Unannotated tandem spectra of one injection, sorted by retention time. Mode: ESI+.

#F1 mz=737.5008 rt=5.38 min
strong (>30%): 184.078 737.510
medium (5-30%): 168.062 173.083 185.069 211.921 283.049 320.913 409.451 460.136 468.288 537.118 567.038 622.946 640.995 662.034 690.735 735.572

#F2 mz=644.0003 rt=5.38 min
strong (>30%): 644.008
medium (5-30%): 142.020 193.083 256.089 257.138 285.246 343.193 384.887 454.099 455.093 523.209 564.345 581.979 600.205 602.010 622.038 623.031 642.309

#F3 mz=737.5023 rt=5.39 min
strong (>30%): 737.505
medium (5-30%): 117.089 184.074 734.573
weak (<5%): 113.068 213.046 229.154 264.892 342.284 345.183 376.751 398.005 421.242 432.864 446.991 473.208 637.994 675.755

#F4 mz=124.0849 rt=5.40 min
strong (>30%): 124.086
weak (<5%): 94.030

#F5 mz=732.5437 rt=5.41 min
strong (>30%): 117.088 184.072 732.553
medium (5-30%): 95.087 138.899 233.185 303.143 337.109 346.991 416.099 429.970 587.040 591.538 624.795 672.649 685.092 715.438 715.511

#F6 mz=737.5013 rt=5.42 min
strong (>30%): 737.501
weak (<5%): 184.074 204.088 210.891 271.106 368.888 426.831 446.888 515.340 539.258 568.962 653.704 656.366 674.285 703.311 733.566 734.557 735.577

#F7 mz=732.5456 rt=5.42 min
strong (>30%): 117.088 184.070 732.546
medium (5-30%): 101.096 184.047 185.073 215.146 233.175 303.128 370.938 484.163 529.980 589.532 640.986 680.158 715.533 716.561 730.526

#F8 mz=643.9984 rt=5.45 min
strong (>30%): 133.090 147.002 188.047 188.082 193.098 198.074 203.107 255.138 282.206 364.212 395.979 427.134 431.357 479.188 508.497 541.883 636.412 641.232

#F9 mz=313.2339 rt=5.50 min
strong (>30%): 149.059 313.233
medium (5-30%): 105.030 106.038 121.088 123.117 148.942 163.048 170.006 201.080 205.999 208.927 209.048 255.123 265.907 284.995 291.185 311.259

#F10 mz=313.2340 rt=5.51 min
strong (>30%): 149.060 313.231
medium (5-30%): 82.944 150.064 205.003 311.258
weak (<5%): 84.078 85.028 113.059 123.114 154.122 157.072 203.111 268.272 269.039 279.232 284.057 292.076

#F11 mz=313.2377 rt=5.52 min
strong (>30%): 149.058
medium (5-30%): 95.087 99.114 103.075 133.100 141.091 187.119 190.133 205.125 209.133 210.899 240.958 249.046 253.265 266.923 276.042 295.274 295.338

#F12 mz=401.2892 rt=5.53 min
strong (>30%): 401.288
medium (5-30%): 86.084 90.946 115.960 117.956 135.078 139.015 147.114 151.972 157.083 249.250 295.180 304.276 356.998 376.996 384.308 386.338 399.299

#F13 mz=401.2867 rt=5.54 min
strong (>30%): 401.287
medium (5-30%): 166.018 229.121 265.943 276.269 333.984 348.176 354.019 362.139 366.328 367.007 377.016 379.186 382.014 384.313 399.311
weak (<5%): 151.947 259.974

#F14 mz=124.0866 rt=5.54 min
strong (>30%): 124.086
medium (5-30%): 123.092
weak (<5%): 123.064 124.038

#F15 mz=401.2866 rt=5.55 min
strong (>30%): 401.285
medium (5-30%): 111.119 145.063 173.949 205.012 243.091 315.952 347.183 355.091 367.011 369.019 374.376 376.995 380.251 384.318 385.333 388.771 399.308

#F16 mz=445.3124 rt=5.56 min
strong (>30%): 445.311
medium (5-30%): 113.097 145.052 165.089 181.024 183.020 212.965 281.998 306.268 309.011 329.903 337.218 357.105 403.992 443.237 443.329 443.359 443.449

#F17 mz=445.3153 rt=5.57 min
strong (>30%): 445.310
medium (5-30%): 83.059 165.092 181.020 205.035 241.094 250.935 276.057 281.041 289.183 291.049 296.888 362.772 377.163 379.105 409.266 413.752 416.097

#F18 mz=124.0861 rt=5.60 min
strong (>30%): 124.087
medium (5-30%): 123.090
weak (<5%): 123.054

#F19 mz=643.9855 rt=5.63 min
strong (>30%): 154.930 207.004 281.041 317.070 339.050 439.342 461.208 508.508 532.111 557.323 558.279 642.372
medium (5-30%): 152.145 501.115 514.780 557.841 622.018 625.326

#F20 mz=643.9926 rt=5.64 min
strong (>30%): 171.008 175.031 226.889 262.850 290.114 317.066 346.027 383.191 508.510 522.259 544.900 546.962 553.947 557.273 565.038 596.140 598.317 629.351

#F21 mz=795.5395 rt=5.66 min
strong (>30%): 795.544
medium (5-30%): 538.525 539.527 792.573
weak (<5%): 82.946 178.136 341.312 354.063 435.048 449.257 453.257 551.490 615.106 691.016 725.547 768.171 792.505 793.520

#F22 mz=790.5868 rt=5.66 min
strong (>30%): 425.251 790.582
medium (5-30%): 83.087 86.097 168.037 175.135 200.969 302.008 462.257 484.265 502.517 525.002 588.208 701.290 736.943 749.121 761.009 782.102

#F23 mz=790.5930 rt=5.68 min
strong (>30%): 117.090 155.154 168.034 175.136 184.073 209.063 292.228 298.996 349.248 355.115 392.010 404.852 408.233 476.206 587.409 637.993 643.993 746.218

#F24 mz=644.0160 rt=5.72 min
strong (>30%): 317.070 644.011
medium (5-30%): 85.031 109.030 136.907 207.007 225.018 235.209 243.030 261.257 332.218 490.504 508.501 539.263 539.289 557.278 622.047 642.326

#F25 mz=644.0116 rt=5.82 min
strong (>30%): 317.068 644.009
medium (5-30%): 98.986 136.920 170.996 189.162 206.942 206.999 211.958 267.943 279.113 281.041 285.227 341.280 455.264 508.508 558.287 629.283

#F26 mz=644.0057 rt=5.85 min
strong (>30%): 317.062 644.013
medium (5-30%): 127.044 173.022 207.005 225.012 281.051 313.272 478.219 508.505 629.349 641.005
weak (<5%): 98.984 243.028 421.315 551.971 629.308 637.806

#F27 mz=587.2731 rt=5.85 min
strong (>30%): 299.138 300.147
medium (5-30%): 164.921 180.102 212.129 225.116 271.148 281.133 297.125 301.153 303.176 343.143 343.173 344.168 463.219 464.231 465.227 585.264

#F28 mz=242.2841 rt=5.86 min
strong (>30%): 242.281
medium (5-30%): 140.910 175.973 195.024 218.126 228.111
weak (<5%): 206.198

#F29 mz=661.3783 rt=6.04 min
strong (>30%): 522.523 523.478 661.377
medium (5-30%): 134.058 236.234 274.092 276.926 299.259 480.325 505.154 521.503 523.523 524.470 525.495 529.663 552.358 552.695 659.284

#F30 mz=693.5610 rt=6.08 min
strong (>30%): 552.534 553.542
medium (5-30%): 308.302 326.308 340.306 362.230 397.224 518.320 534.526 545.175 551.512 553.486 639.470 649.310 691.534 691.581
weak (<5%): 213.102 472.255

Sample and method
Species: Homo sapiens
Instrument: impact
Preparation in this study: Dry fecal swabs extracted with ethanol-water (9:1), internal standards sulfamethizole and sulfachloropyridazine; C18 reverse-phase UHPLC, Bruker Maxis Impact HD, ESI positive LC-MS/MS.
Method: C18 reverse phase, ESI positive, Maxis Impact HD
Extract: ethanol-water (9:1)
Material: feces
Time: day 0
Clinical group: healthy
Title: Malawi Legume Study
MassIVE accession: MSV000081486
